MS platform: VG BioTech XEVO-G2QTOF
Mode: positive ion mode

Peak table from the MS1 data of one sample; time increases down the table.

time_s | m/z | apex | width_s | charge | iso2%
298 | 309.217 | 8.2e2 | 1 | - | -
298 | 328.236 | 7.0e2 | 1 | - | -
298 | 420.186 | 6.9e2 | 1 | - | -
299 | 754.328 | 9.3e2 | 1 | - | -
299 | 607.256 | 5.1e2 | 2 | - | -
299 | 424.294 | 8.6e2 | 2 | - | -
299 | 127.038 | 8.5e2 | 4 | - | -
299 | 211.172 | 5.3e2 | 1 | - | -
299 | 439.194 | 1.2e3 | 1 | - | -
299 | 576.298 | 1.1e3 | 2 | - | -
299 | 807.417 | 1.1e3 | 2 | - | -
299 | 439.207 | 7.6e2 | 1 | - | -
299 | 420.176 | 7.0e2 | 1 | - | -
299 | 737.322 | 5.0e2 | 2 | - | -
299 | 807.436 | 4.3e2 | 1 | - | -
299 | 251.177 | 5.3e2 | 1 | - | -
299 | 453.271 | 4.6e2 | 1 | - | -
299 | 437.271 | 4.4e2 | 3 | - | -
299 | 860.463 | 4.0e2 | 2 | - | -
299 | 109.027 | 4.0e2 | 2 | - | -
299 | 645.359 | 1.0e3 | 1 | - | -
299 | 754.311 | 7.2e2 | 0 | - | -
299 | 812.348 | 6.1e2 | 1 | - | -
299 | 567.243 | 5.9e2 | 3 | - | -
299 | 346.249 | 5.5e2 | 2 | - | -
299 | 269.189 | 4.0e2 | 1 | - | -
299 | 420.183 | 9.6e2 | 1 | - | -
299 | 1466.714 | 5.3e2 | 1 | - | -
299 | 365.134 | 1.2e3 | 1 | - | -
299 | 187.059 | 1.2e3 | 3 | - | -
299 | 755.346 | 5.1e2 | 2 | - | -
299 | 552.231 | 5.0e2 | 1 | - | -
300 | 367.126 | 5.4e2 | 1 | - | -
300 | 299.234 | 4.6e2 | 3 | - | -
300 | 439.198 | 1.2e3 | 1 | - | -
300 | 721.331 | 4.4e2 | 1 | - | -
300 | 789.404 | 5.8e2 | 3 | - | -
300 | 427.319 | 4.7e2 | 2 | - | -
300 | 285.624 | 4.3e2 | 0 | - | -
300 | 437.262 | 4.3e2 | 2 | - | -
300 | 721.344 | 4.1e2 | 1 | 1 | -
300 | 460.310 | 4.1e2 | 3 | - | -
300 | 553.246 | 4.1e2 | 1 | - | -
300 | 425.273 | 4.8e2 | 1 | - | -
300 | 251.172 | 4.0e2 | 1 | - | -
300 | 109.029 | 4.0e2 | 3 | - | -
300 | 365.145 | 9.6e2 | 1 | 1 | -
300 | 626.277 | 9.0e2 | 1 | - | -
300 | 309.229 | 7.0e2 | 1 | - | -
300 | 576.296 | 5.1e2 | 1 | - | -
300 | 826.442 | 4.1e2 | 1 | - | -
300 | 811.332 | 5.5e2 | 1 | - | -
300 | 424.290 | 5.3e2 | 1 | - | -
301 | 439.206 | 4.2e2 | 1 | - | -
301 | 439.287 | 4.4e2 | 1 | - | -
301 | 459.311 | 9.1e2 | 1 | - | -
301 | 755.318 | 9.1e2 | 1 | - | -
301 | 567.226 | 8.1e2 | 5 | - | -
301 | 439.283 | 7.1e2 | 1 | - | -
301 | 205.075 | 7.5e2 | 1 | - | -
301 | 453.269 | 5.2e2 | 1 | 1 | -
302 | 423.279 | 9.8e2 | 1 | - | -
302 | 723.356 | 5.2e2 | 2 | - | -
302 | 457.294 | 1.0e3 | 3 | - | -
302 | 110.020 | 4.6e2 | 2 | - | -
302 | 569.248 | 4.8e2 | 2 | - | -
302 | 125.097 | 4.1e2 | 5 | - | -
302 | 534.221 | 4.9e2 | 0 | - | -
302 | 610.289 | 4.6e2 | 1 | - | -
302 | 590.293 | 4.3e2 | 1 | - | -
303 | 625.280 | 4.2e2 | 1 | - | -
303 | 404.192 | 4.3e2 | 2 | 1 | -
303 | 794.358 | 4.0e2 | 1 | - | -
303 | 754.329 | 1.0e3 | 1 | - | -
303 | 583.219 | 7.7e2 | 2 | - | -
303 | 435.252 | 6.0e2 | 1 | - | -
303 | 177.051 | 5.4e2 | 1 | - | -
303 | 609.290 | 9.2e2 | 2 | - | -
303 | 590.284 | 6.8e2 | 2 | - | -
303 | 552.232 | 6.2e2 | 1 | - | -
303 | 404.183 | 5.6e2 | 1 | - | -
304 | 441.303 | 8.8e2 | 1 | - | -
304 | 453.257 | 5.4e2 | 3 | - | -
304 | 569.253 | 5.0e2 | 2 | - | -
304 | 535.221 | 4.7e2 | 2 | - | -
304 | 435.261 | 4.9e2 | 1 | - | -
304 | 569.242 | 5.9e2 | 2 | - | -
304 | 739.361 | 7.6e2 | 1 | - | -
304 | 592.291 | 9.5e2 | 2 | - | -
304 | 739.330 | 9.4e2 | 1 | - | -
304 | 381.137 | 8.4e2 | 3 | - | -
304 | 441.297 | 8.1e2 | 1 | - | -
304 | 435.248 | 4.8e2 | 1 | - | -
305 | 407.258 | 5.1e2 | 2 | - | -
305 | 794.366 | 4.5e2 | 1 | - | -
305 | 567.215 | 4.5e2 | 1 | - | -
305 | 177.054 | 1.0e3 | 4 | - | -
305 | 110.021 | 4.5e2 | 1 | - | -
305 | 417.244 | 5.3e2 | 3 | - | -
305 | 608.296 | 6.6e2 | 1 | - | -
305 | 567.226 | 1.1e3 | 3 | - | -
305 | 583.217 | 4.8e2 | 1 | - | -
305 | 535.223 | 4.5e2 | 1 | - | -
305 | 794.352 | 4.8e2 | 1 | 1 | -
305 | 435.255 | 4.7e2 | 2 | - | -
306 | 568.221 | 4.2e2 | 1 | - | -
306 | 534.213 | 4.9e2 | 1 | - | -
306 | 794.360 | 4.1e2 | 1 | - | -
306 | 549.216 | 6.4e2 | 4 | - | -
306 | 191.143 | 4.1e2 | 3 | - | -
307 | 567.237 | 4.7e2 | 1 | 1 | -
307 | 169.975 | 4.1e2 | 1 | - | -
307 | 459.314 | 5.3e2 | 1 | 1 | -
308 | 441.304 | 8.9e2 | 2 | - | -
308 | 365.137 | 6.1e2 | 1 | - | -
308 | 177.056 | 5.1e2 | 1 | - | -
308 | 423.289 | 8.7e2 | 2 | - | -
308 | 441.299 | 1.1e3 | 2 | - | -
309 | 158.961 | 1.1e3 | 15 | - | -
309 | 439.284 | 1.0e3 | 3 | 1 | -
309 | 345.300 | 4.2e2 | 1 | - | -
309 | 705.344 | 4.3e2 | 2 | - | -
309 | 423.284 | 6.4e2 | 1 | - | -
309 | 425.300 | 4.0e2 | 1 | - | -
310 | 441.292 | 6.6e2 | 1 | - | -
310 | 453.260 | 5.1e2 | 3 | 1 | -
310 | 254.152 | 4.6e2 | 2 | - | -
310 | 267.174 | 5.1e2 | 2 | - | -
310 | 365.141 | 1.2e3 | 3 | - | -
311 | 569.250 | 4.4e2 | 1 | - | -
311 | 576.294 | 4.0e2 | 1 | - | -
312 | 535.228 | 8.3e2 | 2 | 1 | -
312 | 365.140 | 6.8e2 | 2 | - | -
312 | 177.056 | 6.0e2 | 3 | - | -
314 | 302.184 | 8.3e2 | 2 | - | -
314 | 1113.579 | 4.2e2 | 0 | - | -
314 | 1033.526 | 4.3e2 | 2 | - | -
314 | 593.287 | 8.8e2 | 2 | - | -
314 | 586.239 | 7.4e2 | 3 | - | -
314 | 567.226 | 5.6e2 | 3 | - | -
314 | 1032.518 | 9.1e2 | 1 | - | -
314 | 265.158 | 7.7e2 | 3 | - | -
314 | 912.419 | 5.0e2 | 2 | 2 | -
314 | 1054.503 | 8.9e2 | 2 | 1 | -
314 | 125.060 | 4.2e2 | 4 | - | -
314 | 1214.583 | 4.1e2 | 1 | - | -
314 | 170.089 | 1.3e3 | 4 | - | -
314 | 1112.570 | 8.6e2 | 1 | - | -
314 | 549.218 | 5.6e2 | 4 | - | -
314 | 1218.577 | 5.5e2 | 1 | - | -
315 | 277.632 | 1.1e3 | 2 | - | -
315 | 1210.524 | 7.1e2 | 2 | 1 | -
315 | 1214.029 | 6.5e2 | 1 | - | -
315 | 1217.550 | 6.2e2 | 1 | - | -
315 | 612.296 | 5.4e2 | 1 | - | -
315 | 269.120 | 4.4e2 | 2 | - | -
315 | 420.187 | 4.4e2 | 2 | - | -
315 | 425.200 | 7.6e2 | 2 | - | -
315 | 1112.555 | 1.1e3 | 1 | 1 | 29
315 | 646.252 | 5.1e2 | 3 | - | -
315 | 1211.546 | 4.7e2 | 1 | - | -
315 | 173.096 | 4.1e2 | 2 | - | -
315 | 911.938 | 4.0e2 | 1 | - | -
315 | 112.018 | 4.3e2 | 9 | - | -
315 | 567.225 | 7.1e2 | 1 | - | -
315 | 433.241 | 4.0e2 | 1 | - | -
315 | 1113.547 | 4.2e2 | 1 | - | -
316 | 776.334 | 4.0e2 | 1 | - | -
316 | 595.257 | 4.5e2 | 2 | - | -
316 | 425.197 | 4.3e2 | 1 | - | -
316 | 551.230 | 4.7e2 | 1 | - | -
316 | 370.661 | 6.8e2 | 1 | - | -
316 | 797.356 | 4.1e2 | 1 | 1 | -
317 | 776.344 | 8.4e2 | 2 | 1 | -
318 | 111.020 | 1.1e3 | 5 | - | -
318 | 265.160 | 6.5e2 | 1 | - | -
318 | 301.185 | 5.0e2 | 1 | - | -
318 | 423.253 | 4.5e2 | 1 | - | -
319 | 531.205 | 9.0e2 | 3 | - | -
319 | 452.248 | 5.9e2 | 1 | - | -
319 | 370.663 | 4.0e2 | 1 | - | -
319 | 937.493 | 4.7e2 | 1 | - | -
319 | 110.020 | 4.4e2 | 5 | - | -
319 | 549.217 | 1.3e3 | 4 | - | -
319 | 265.159 | 9.3e2 | 2 | - | -
319 | 469.260 | 6.8e2 | 3 | - | -
319 | 1053.476 | 5.0e2 | 3 | - | -
319 | 608.310 | 4.8e2 | 1 | - | -
319 | 513.192 | 4.0e2 | 1 | - | -
319 | 551.220 | 6.4e2 | 2 | - | -
320 | 547.205 | 6.8e2 | 1 | - | -
320 | 939.529 | 5.3e2 | 1 | - | -
320 | 1054.482 | 4.7e2 | 1 | - | -
320 | 565.207 | 7.0e2 | 1 | - | -
320 | 1053.507 | 5.2e2 | 1 | 1 | -
320 | 467.242 | 4.0e2 | 2 | - | -
320 | 569.232 | 7.4e2 | 3 | - | -
320 | 485.265 | 5.3e2 | 2 | 1 | -
320 | 938.540 | 5.0e2 | 1 | - | -
320 | 415.225 | 6.7e2 | 1 | - | -
320 | 1069.486 | 5.7e2 | 1 | - | -
320 | 397.130 | 5.5e2 | 2 | - | -
320 | 284.177 | 4.5e2 | 1 | - | -
320 | 381.142 | 1.1e3 | 1 | - | -
320 | 938.515 | 9.6e2 | 2 | - | -
320 | 553.242 | 5.2e2 | 1 | 1 | -
320 | 1069.472 | 8.0e2 | 1 | - | -
321 | 547.199 | 9.9e2 | 3 | - | -
321 | 439.286 | 7.5e2 | 3 | - | -
321 | 422.205 | 4.4e2 | 1 | - | -
321 | 469.251 | 4.2e2 | 1 | - | -
321 | 487.266 | 5.6e2 | 1 | - | -
321 | 1201.456 | 6.5e2 | 2 | - | -
321 | 565.213 | 1.2e3 | 2 | - | -
321 | 265.161 | 7.5e2 | 1 | - | -
321 | 485.253 | 7.4e2 | 3 | - | -
321 | 1069.505 | 5.2e2 | 1 | - | -
321 | 439.275 | 6.0e2 | 1 | - | -
321 | 453.261 | 5.3e2 | 2 | - | -
321 | 433.241 | 4.8e2 | 1 | - | -
321 | 548.207 | 4.2e2 | 2 | - | -
321 | 720.329 | 1.1e3 | 1 | - | -
321 | 1069.484 | 5.1e2 | 1 | - | -
321 | 453.250 | 4.8e2 | 1 | - | -
321 | 1202.463 | 4.1e2 | 1 | - | -
321 | 441.297 | 4.1e2 | 1 | - | -
321 | 1103.500 | 4.0e2 | 1 | - | -
321 | 569.245 | 6.0e2 | 2 | - | -
321 | 740.318 | 5.8e2 | 1 | - | -
321 | 187.094 | 4.7e2 | 1 | - | -
321 | 423.284 | 5.3e2 | 1 | - | -
321 | 553.236 | 4.4e2 | 1 | - | -
322 | 435.257 | 5.6e2 | 3 | - | -
322 | 397.125 | 4.8e2 | 1 | - | -
322 | 342.651 | 4.4e2 | 1 | 2 | -
322 | 158.962 | 7.4e2 | 1 | - | -
322 | 721.330 | 5.2e2 | 2 | - | -
322 | 443.280 | 4.8e2 | 2 | - | -
322 | 397.136 | 4.2e2 | 1 | - | -
322 | 567.232 | 1.1e3 | 2 | - | -
322 | 576.298 | 6.5e2 | 1 | 1 | -
322 | 585.243 | 5.4e2 | 2 | - | -
322 | 469.261 | 4.3e2 | 1 | - | -
322 | 405.281 | 4.2e2 | 1 | - | -
322 | 421.280 | 4.0e2 | 0 | - | -
322 | 552.239 | 1.1e3 | 1 | - | -
322 | 435.250 | 6.7e2 | 2 | 1 | -
322 | 553.251 | 4.0e2 | 1 | - | -
322 | 533.211 | 4.0e2 | 1 | - | -
322 | 311.203 | 4.6e2 | 1 | - | -
322 | 151.075 | 4.3e2 | 3 | - | -
323 | 285.184 | 5.0e2 | 2 | - | -
323 | 405.274 | 4.5e2 | 1 | - | -
323 | 267.176 | 4.4e2 | 1 | - | -
323 | 585.230 | 6.8e2 | 1 | - | -
323 | 489.287 | 9.6e2 | 3 | - | -
323 | 533.229 | 8.9e2 | 3 | - | -
323 | 453.265 | 5.9e2 | 2 | - | -
323 | 565.222 | 4.4e2 | 1 | - | -
323 | 569.238 | 6.7e2 | 1 | - | -
323 | 187.100 | 4.5e2 | 1 | - | -
323 | 443.302 | 5.1e2 | 1 | - | -
324 | 158.961 | 1.0e3 | 3 | - | -
324 | 590.266 | 6.2e2 | 1 | - | -
324 | 812.456 | 4.3e2 | 0 | - | -
324 | 591.281 | 7.4e2 | 1 | - | -
324 | 769.379 | 7.7e2 | 1 | - | -
324 | 812.448 | 7.5e2 | 1 | - | -
324 | 558.293 | 1.2e3 | 2 | - | -
324 | 619.276 | 4.4e2 | 1 | - | -
325 | 459.313 | 6.5e2 | 1 | 1 | -
325 | 608.290 | 5.1e2 | 1 | - | -
325 | 813.449 | 4.6e2 | 3 | - | -
325 | 583.208 | 4.4e2 | 1 | - | -
325 | 719.314 | 8.3e2 | 1 | - | -
325 | 690.354 | 6.6e2 | 1 | - | -
325 | 502.326 | 6.3e2 | 2 | - | -
325 | 805.320 | 4.9e2 | 1 | - | -
325 | 785.438 | 4.6e2 | 1 | - | -
325 | 406.282 | 7.3e2 | 1 | - | -
325 | 231.050 | 7.3e2 | 2 | - | -
325 | 273.221 | 5.7e2 | 1 | - | -
325 | 795.348 | 4.5e2 | 2 | - | -
325 | 812.435 | 8.0e2 | 1 | - | -
325 | 671.353 | 5.0e2 | 1 | - | -
325 | 187.098 | 7.6e2 | 2 | - | -
325 | 592.280 | 4.1e2 | 1 | - | -
325 | 610.305 | 7.0e2 | 2 | 1 | -
325 | 591.281 | 4.3e2 | 1 | - | -
325 | 749.378 | 1.1e3 | 2 | - | -
325 | 576.304 | 7.1e2 | 3 | - | -
325 | 251.181 | 5.1e2 | 2 | - | -
326 | 592.301 | 8.7e2 | 1 | - | -
326 | 422.200 | 6.8e2 | 1 | 1 | -
326 | 719.335 | 4.2e2 | 1 | - | -
326 | 373.141 | 4.2e2 | 0 | - | -
326 | 459.315 | 8.3e2 | 2 | - | -
326 | 435.264 | 6.5e2 | 1 | - | -
326 | 127.039 | 6.3e2 | 5 | - | -
326 | 805.374 | 4.0e2 | 1 | - | -
326 | 805.346 | 1.2e3 | 1 | - | -
326 | 569.236 | 5.1e2 | 1 | - | -
326 | 851.441 | 4.1e2 | 1 | - | -
326 | 483.310 | 8.8e2 | 2 | - | -
326 | 269.191 | 5.1e2 | 2 | - | -
326 | 828.442 | 4.6e2 | 1 | - | -
326 | 167.070 | 4.2e2 | 1 | - | -
326 | 485.256 | 8.6e2 | 1 | - | -
326 | 255.206 | 7.3e2 | 1 | - | -
326 | 171.102 | 5.3e2 | 3 | - | -
326 | 569.249 | 4.8e2 | 2 | - | -
326 | 501.336 | 4.6e2 | 1 | - | -
326 | 253.194 | 4.1e2 | 1 | - | -
326 | 155.105 | 4.0e2 | 1 | - | -
327 | 1336.608 | 6.0e2 | 2 | - | -
327 | 405.295 | 5.8e2 | 1 | - | -
327 | 805.323 | 4.8e2 | 1 | - | -
327 | 738.318 | 5.8e2 | 1 | - | -
327 | 806.337 | 4.1e2 | 1 | - | -
327 | 425.274 | 7.5e2 | 1 | - | -
327 | 311.202 | 1.3e3 | 1 | - | -
327 | 239.180 | 8.9e2 | 2 | - | -
327 | 453.280 | 8.4e2 | 2 | - | -
327 | 487.201 | 5.8e2 | 1 | - | -
327 | 1137.499 | 4.6e2 | 1 | - | -
327 | 293.189 | 8.7e2 | 2 | - | -
327 | 311.194 | 8.6e2 | 1 | - | -
327 | 1335.610 | 8.5e2 | 2 | - | -
327 | 443.286 | 5.2e2 | 1 | - | -
327 | 1137.479 | 4.7e2 | 2 | 1 | -
328 | 534.212 | 1.2e3 | 2 | - | -
328 | 391.153 | 6.9e2 | 2 | - | -
328 | 285.180 | 5.7e2 | 1 | - | -
328 | 409.272 | 4.1e2 | 1 | - | -
328 | 466.265 | 1.2e3 | 1 | - | -
328 | 569.243 | 9.4e2 | 1 | - | -
328 | 494.303 | 6.0e2 | 1 | - | -
328 | 158.964 | 5.4e2 | 1 | - | -
328 | 1336.636 | 5.2e2 | 1 | - | -
328 | 410.180 | 4.0e2 | 1 | - | -
328 | 501.319 | 8.0e2 | 1 | - | -
328 | 454.275 | 7.7e2 | 2 | - | -
328 | 552.247 | 7.3e2 | 1 | - | -
328 | 425.263 | 4.3e2 | 1 | - | -
328 | 548.193 | 1.3e3 | 1 | - | -
328 | 549.199 | 9.7e2 | 1 | - | -
328 | 471.260 | 4.2e2 | 1 | - | -
328 | 738.325 | 4.0e2 | 1 | - | -
328 | 267.175 | 8.9e2 | 3 | - | -
328 | 576.297 | 6.9e2 | 1 | - | -
328 | 1368.621 | 5.7e2 | 1 | - | -
328 | 265.195 | 4.9e2 | 1 | - | -
328 | 454.259 | 4.6e2 | 2 | - | -
328 | 389.247 | 4.3e2 | 2 | - | -
328 | 285.184 | 5.4e2 | 1 | - | -
328 | 410.171 | 4.6e2 | 1 | - | -
328 | 151.072 | 4.2e2 | 1 | - | -
329 | 471.273 | 5.7e2 | 2 | - | -
329 | 239.181 | 6.3e2 | 0 | - | -
329 | 413.212 | 4.7e2 | 1 | - | -
329 | 569.253 | 4.5e2 | 1 | - | -
329 | 594.292 | 5.7e2 | 1 | 1 | -
329 | 576.279 | 6.1e2 | 1 | - | -
329 | 1089.500 | 5.1e2 | 1 | - | -
329 | 552.226 | 4.8e2 | 1 | - | -
329 | 549.228 | 4.3e2 | 1 | - | -
329 | 453.268 | 1.3e3 | 1 | - | -
329 | 431.227 | 9.3e2 | 1 | - | -
329 | 1367.618 | 8.3e2 | 2 | - | -
329 | 1151.462 | 5.8e2 | 1 | - | -
329 | 639.192 | 5.5e2 | 2 | - | -
329 | 425.306 | 1.0e3 | 1 | 1 | -
329 | 550.217 | 4.9e2 | 1 | - | -
329 | 171.094 | 4.4e2 | 1 | - | -
329 | 443.316 | 9.9e2 | 3 | 1 | -
329 | 451.245 | 8.8e2 | 2 | - | -
329 | 1071.492 | 7.8e2 | 2 | - | -
329 | 407.297 | 6.0e2 | 1 | - | -
329 | 1193.541 | 5.3e2 | 1 | - | -
329 | 1053.473 | 4.5e2 | 2 | - | -
329 | 618.257 | 4.4e2 | 2 | - | -
330 | 409.161 | 7.6e2 | 1 | 1 | -
330 | 1071.506 | 6.9e2 | 1 | 1 | 42
330 | 317.171 | 6.5e2 | 1 | - | -
330 | 1085.452 | 6.2e2 | 1 | - | -
330 | 767.395 | 4.8e2 | 1 | - | -
330 | 1194.568 | 4.5e2 | 1 | - | -
330 | 451.251 | 8.6e2 | 1 | - | -
330 | 425.312 | 4.7e2 | 1 | - | -
330 | 1186.453 | 6.6e2 | 1 | 1 | -
330 | 1169.465 | 4.3e2 | 2 | - | -
330 | 432.224 | 4.2e2 | 2 | - | -
330 | 1192.493 | 4.1e2 | 1 | - | -
330 | 529.196 | 9.8e2 | 1 | - | -
330 | 1067.469 | 9.3e2 | 1 | - | -
330 | 1087.490 | 7.4e2 | 1 | - | -
330 | 1041.539 | 5.3e2 | 1 | - | -
330 | 1105.472 | 4.8e2 | 1 | - | -
330 | 1367.599 | 4.6e2 | 1 | - | -
330 | 1129.404 | 4.5e2 | 1 | - | -
